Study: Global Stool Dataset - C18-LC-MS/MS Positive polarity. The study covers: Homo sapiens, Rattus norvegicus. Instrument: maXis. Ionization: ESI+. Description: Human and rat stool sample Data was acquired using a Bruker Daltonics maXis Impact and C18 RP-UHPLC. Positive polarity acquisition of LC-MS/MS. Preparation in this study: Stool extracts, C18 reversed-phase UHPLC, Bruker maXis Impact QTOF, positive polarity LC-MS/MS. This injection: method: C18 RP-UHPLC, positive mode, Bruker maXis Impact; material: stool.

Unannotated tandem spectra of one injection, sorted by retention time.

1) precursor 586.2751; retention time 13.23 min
| m/z (Th) | RA |
| --- | --- |
| 273.1213 | 3 |
| 286.1299 | 22 |
| 287.1325 | 5 |
| 288.1451 | 23 |
| 289.1494 | 4 |
| 299.1384 | 100 |
| 300.1412 | 21 |
| 301.1542 | 84 |
| 302.1568 | 16 |
| 586.2777 | 4 |

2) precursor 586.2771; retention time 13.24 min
| m/z (Th) | RA |
| --- | --- |
| 273.1213 | 3 |
| 286.1301 | 22 |
| 287.1344 | 4 |
| 288.1459 | 24 |
| 289.1493 | 4 |
| 299.1385 | 100 |
| 300.1413 | 21 |
| 301.1542 | 89 |
| 302.1571 | 14 |
| 586.2772 | 4 |

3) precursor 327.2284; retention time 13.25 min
| m/z (Th) | RA |
| --- | --- |
| 101.0620 | 7 |
| 124.0830 | 8 |
| 131.0851 | 8 |
| 159.0767 | 7 |
| 220.8635 | 8 |
| 229.9291 | 8 |
| 303.2856 | 11 |
| 325.1772 | 8 |
| 325.2164 | 9 |
| 327.2279 | 100 |

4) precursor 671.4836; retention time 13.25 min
| m/z (Th) | RA |
| --- | --- |
| 299.1340 | 11 |
| 592.1716 | 18 |
| 592.2258 | 10 |
| 633.1771 | 55 |
| 634.1824 | 32 |
| 635.1923 | 28 |
| 636.1921 | 11 |
| 669.4056 | 11 |
| 669.4639 | 17 |
| 671.4835 | 100 |

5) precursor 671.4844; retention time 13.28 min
| m/z (Th) | RA |
| --- | --- |
| 393.2562 | 18 |
| 605.1694 | 10 |
| 630.3682 | 10 |
| 633.1821 | 58 |
| 634.1812 | 22 |
| 635.1814 | 18 |
| 636.1904 | 12 |
| 637.1888 | 11 |
| 651.1846 | 11 |
| 671.4846 | 100 |

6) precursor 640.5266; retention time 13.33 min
| m/z (Th) | RA |
| --- | --- |
| 321.2476 | 5 |
| 459.2591 | 4 |
| 580.5074 | 63 |
| 580.6109 | 5 |
| 581.5123 | 29 |
| 582.5168 | 11 |
| 623.4278 | 4 |
| 638.4609 | 5 |
| 638.5473 | 6 |
| 640.5287 | 100 |

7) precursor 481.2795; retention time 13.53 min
| m/z (Th) | RA |
| --- | --- |
| 92.0486 | 7 |
| 172.0023 | 6 |
| 183.0449 | 6 |
| 217.0548 | 7 |
| 279.2265 | 6 |
| 314.1266 | 6 |
| 335.2635 | 6 |
| 388.9761 | 6 |
| 478.6935 | 6 |
| 481.2823 | 100 |

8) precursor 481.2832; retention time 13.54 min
| m/z (Th) | RA |
| --- | --- |
| 162.9002 | 8 |
| 182.1799 | 8 |
| 201.0327 | 9 |
| 343.2197 | 8 |
| 349.2437 | 8 |
| 416.3058 | 8 |
| 422.3789 | 9 |
| 478.3337 | 13 |
| 478.8196 | 8 |
| 481.2838 | 100 |

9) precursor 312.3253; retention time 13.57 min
| m/z (Th) | RA |
| --- | --- |
| 130.1228 | 11 |
| 164.8723 | 9 |
| 177.0519 | 8 |
| 186.1831 | 8 |
| 197.0952 | 8 |
| 227.1108 | 9 |
| 247.2460 | 8 |
| 281.8534 | 8 |
| 310.3154 | 11 |
| 312.3252 | 100 |

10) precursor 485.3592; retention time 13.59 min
| m/z (Th) | RA |
| --- | --- |
| 327.2868 | 8 |
| 352.0836 | 9 |
| 369.7705 | 8 |
| 408.1534 | 7 |
| 415.3895 | 8 |
| 442.3617 | 15 |
| 482.5542 | 12 |
| 482.8206 | 7 |
| 483.3162 | 7 |
| 485.3596 | 100 |

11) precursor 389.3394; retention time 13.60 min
| m/z (Th) | RA |
| --- | --- |
| 135.0611 | 13 |
| 148.1064 | 12 |
| 149.0232 | 100 |
| 162.1323 | 13 |
| 171.0105 | 13 |
| 217.1428 | 11 |
| 255.9794 | 11 |
| 271.0138 | 13 |
| 285.1868 | 13 |
| 389.3346 | 27 |

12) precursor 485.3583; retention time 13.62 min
| m/z (Th) | RA |
| --- | --- |
| 109.1010 | 7 |
| 176.0588 | 7 |
| 226.8742 | 8 |
| 230.1976 | 7 |
| 268.2945 | 7 |
| 311.1005 | 8 |
| 322.8099 | 8 |
| 327.2392 | 7 |
| 442.3656 | 8 |
| 485.3600 | 100 |

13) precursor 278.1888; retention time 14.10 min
| m/z (Th) | RA |
| --- | --- |
| 121.0288 | 28 |
| 149.0222 | 47 |
| 186.1232 | 21 |
| 201.1507 | 26 |
| 234.1280 | 73 |
| 235.1308 | 20 |
| 236.1354 | 23 |
| 248.1400 | 25 |
| 249.1461 | 29 |
| 278.1863 | 100 |

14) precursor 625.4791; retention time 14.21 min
| m/z (Th) | RA |
| --- | --- |
| 275.1579 | 10 |
| 393.9739 | 13 |
| 455.9859 | 11 |
| 477.9842 | 14 |
| 540.0042 | 22 |
| 558.0103 | 11 |
| 622.0319 | 100 |
| 623.0297 | 41 |
| 623.3779 | 24 |
| 625.4791 | 47 |

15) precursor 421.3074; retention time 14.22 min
| m/z (Th) | RA |
| --- | --- |
| 141.0562 | 10 |
| 153.0556 | 32 |
| 187.0194 | 11 |
| 205.0802 | 13 |
| 287.1775 | 11 |
| 309.1863 | 31 |
| 365.2464 | 25 |
| 366.2523 | 17 |
| 419.2720 | 11 |
| 421.3085 | 100 |

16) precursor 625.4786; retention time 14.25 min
| m/z (Th) | RA |
| --- | --- |
| 247.1233 | 8 |
| 331.9508 | 8 |
| 477.9971 | 11 |
| 539.9999 | 18 |
| 541.0200 | 13 |
| 622.0275 | 100 |
| 623.0294 | 45 |
| 623.3735 | 28 |
| 623.4484 | 13 |
| 625.4817 | 40 |

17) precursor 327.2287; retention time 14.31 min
| m/z (Th) | RA |
| --- | --- |
| 115.9616 | 10 |
| 194.8639 | 9 |
| 202.8691 | 9 |
| 210.8833 | 15 |
| 220.8668 | 8 |
| 233.9000 | 15 |
| 235.8893 | 11 |
| 243.8855 | 10 |
| 325.2111 | 20 |
| 327.2281 | 100 |

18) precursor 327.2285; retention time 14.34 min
| m/z (Th) | RA |
| --- | --- |
| 115.9635 | 7 |
| 176.1142 | 7 |
| 176.9779 | 6 |
| 210.8819 | 7 |
| 220.8707 | 8 |
| 222.8689 | 14 |
| 238.8780 | 12 |
| 251.9102 | 9 |
| 325.2173 | 17 |
| 327.2289 | 100 |

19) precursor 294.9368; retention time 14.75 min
| m/z (Th) | RA |
| --- | --- |
| 98.9603 | 12 |
| 115.9640 | 100 |
| 116.9705 | 15 |
| 117.9589 | 82 |
| 119.9564 | 22 |
| 158.9623 | 14 |
| 158.9865 | 9 |
| 211.9441 | 19 |
| 229.9568 | 38 |
| 247.9622 | 11 |

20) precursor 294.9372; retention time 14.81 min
| m/z (Th) | RA |
| --- | --- |
| 115.9647 | 68 |
| 117.9590 | 100 |
| 119.9538 | 28 |
| 124.1185 | 12 |
| 157.9931 | 10 |
| 197.9528 | 10 |
| 211.9417 | 27 |
| 227.1437 | 14 |
| 229.9589 | 19 |
| 247.9691 | 18 |

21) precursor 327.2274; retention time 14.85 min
| m/z (Th) | RA |
| --- | --- |
| 192.8784 | 15 |
| 215.8883 | 24 |
| 220.8616 | 16 |
| 228.8992 | 14 |
| 233.9035 | 12 |
| 238.8755 | 18 |
| 240.8746 | 14 |
| 251.9106 | 12 |
| 325.2119 | 18 |
| 327.2280 | 100 |

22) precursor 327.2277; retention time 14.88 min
| m/z (Th) | RA |
| --- | --- |
| 115.9603 | 15 |
| 192.8705 | 20 |
| 202.8710 | 11 |
| 210.8826 | 17 |
| 228.8940 | 14 |
| 233.8988 | 12 |
| 238.8730 | 12 |
| 256.8869 | 14 |
| 325.2138 | 20 |
| 327.2273 | 100 |

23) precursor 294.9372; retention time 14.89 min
| m/z (Th) | RA |
| --- | --- |
| 93.0734 | 13 |
| 115.9628 | 88 |
| 117.9596 | 100 |
| 119.9560 | 15 |
| 133.9725 | 28 |
| 211.9473 | 11 |
| 229.9548 | 19 |
| 231.9492 | 14 |
| 241.1019 | 10 |
| 247.9697 | 25 |

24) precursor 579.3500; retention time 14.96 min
| m/z (Th) | RA |
| --- | --- |
| 146.9088 | 11 |
| 239.0293 | 11 |
| 248.9959 | 10 |
| 328.2324 | 10 |
| 351.2891 | 11 |
| 354.1150 | 10 |
| 491.2555 | 10 |
| 560.0566 | 12 |
| 577.4224 | 13 |
| 579.3463 | 100 |

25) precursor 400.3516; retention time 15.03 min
| m/z (Th) | RA |
| --- | --- |
| 115.9614 | 51 |
| 150.0964 | 46 |
| 156.1419 | 46 |
| 160.1211 | 47 |
| 217.0338 | 45 |
| 284.2629 | 54 |
| 343.2205 | 55 |
| 369.6704 | 59 |
| 398.2392 | 89 |
| 398.3323 | 100 |

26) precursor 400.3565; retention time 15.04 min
| m/z (Th) | RA |
| --- | --- |
| 116.0508 | 11 |
| 119.9639 | 10 |
| 172.1350 | 11 |
| 176.0084 | 10 |
| 189.0935 | 12 |
| 231.0672 | 10 |
| 251.1333 | 10 |
| 385.3303 | 12 |
| 398.3365 | 21 |
| 400.3545 | 100 |

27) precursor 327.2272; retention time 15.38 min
| m/z (Th) | RA |
| --- | --- |
| 98.9626 | 13 |
| 115.9646 | 13 |
| 180.9393 | 14 |
| 210.8813 | 15 |
| 215.8876 | 21 |
| 217.8850 | 15 |
| 230.8607 | 13 |
| 233.8989 | 34 |
| 325.2139 | 19 |
| 327.2272 | 100 |

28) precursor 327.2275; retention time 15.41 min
| m/z (Th) | RA |
| --- | --- |
| 180.9404 | 11 |
| 192.8701 | 14 |
| 194.8688 | 12 |
| 220.8678 | 18 |
| 228.8930 | 14 |
| 232.8564 | 12 |
| 233.9017 | 25 |
| 238.8766 | 11 |
| 325.2151 | 16 |
| 327.2253 | 100 |

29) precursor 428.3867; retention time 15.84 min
| m/z (Th) | RA |
| --- | --- |
| 130.9983 | 14 |
| 158.9603 | 18 |
| 158.9985 | 13 |
| 159.0161 | 11 |
| 185.0126 | 10 |
| 255.0349 | 12 |
| 293.1662 | 11 |
| 382.4475 | 11 |
| 426.2914 | 12 |
| 428.3864 | 100 |

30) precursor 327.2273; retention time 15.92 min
| m/z (Th) | RA |
| --- | --- |
| 158.9639 | 11 |
| 192.8723 | 26 |
| 215.8867 | 11 |
| 230.8771 | 12 |
| 233.8979 | 17 |
| 238.8762 | 12 |
| 243.8813 | 11 |
| 261.8924 | 18 |
| 325.2069 | 13 |
| 327.2247 | 100 |

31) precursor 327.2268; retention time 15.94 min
| m/z (Th) | RA |
| --- | --- |
| 192.8715 | 22 |
| 215.8839 | 27 |
| 228.8960 | 15 |
| 233.8977 | 32 |
| 238.8750 | 31 |
| 243.8777 | 16 |
| 261.8914 | 23 |
| 325.1741 | 15 |
| 325.2109 | 20 |
| 327.2267 | 100 |

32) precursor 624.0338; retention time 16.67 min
| m/z (Th) | RA |
| --- | --- |
| 393.9716 | 5 |
| 455.9888 | 3 |
| 475.9943 | 4 |
| 477.9862 | 8 |
| 540.0048 | 12 |
| 558.0156 | 4 |
| 622.0289 | 100 |
| 624.0326 | 3 |

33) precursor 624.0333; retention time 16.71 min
| m/z (Th) | RA |
| --- | --- |
| 393.9693 | 3 |
| 455.9846 | 3 |
| 475.9930 | 4 |
| 477.9876 | 7 |
| 540.0070 | 14 |
| 541.0056 | 3 |
| 558.0169 | 7 |
| 622.0291 | 100 |
| 624.0338 | 3 |

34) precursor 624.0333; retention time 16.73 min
| m/z (Th) | RA |
| --- | --- |
| 393.9700 | 4 |
| 475.9943 | 4 |
| 477.9876 | 7 |
| 540.0048 | 14 |
| 558.0169 | 4 |
| 622.0292 | 100 |
| 624.0290 | 4 |

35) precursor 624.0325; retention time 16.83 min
| m/z (Th) | RA |
| --- | --- |
| 393.9687 | 4 |
| 475.9938 | 3 |
| 477.9886 | 5 |
| 540.0051 | 15 |
| 558.0174 | 6 |
| 622.0288 | 100 |
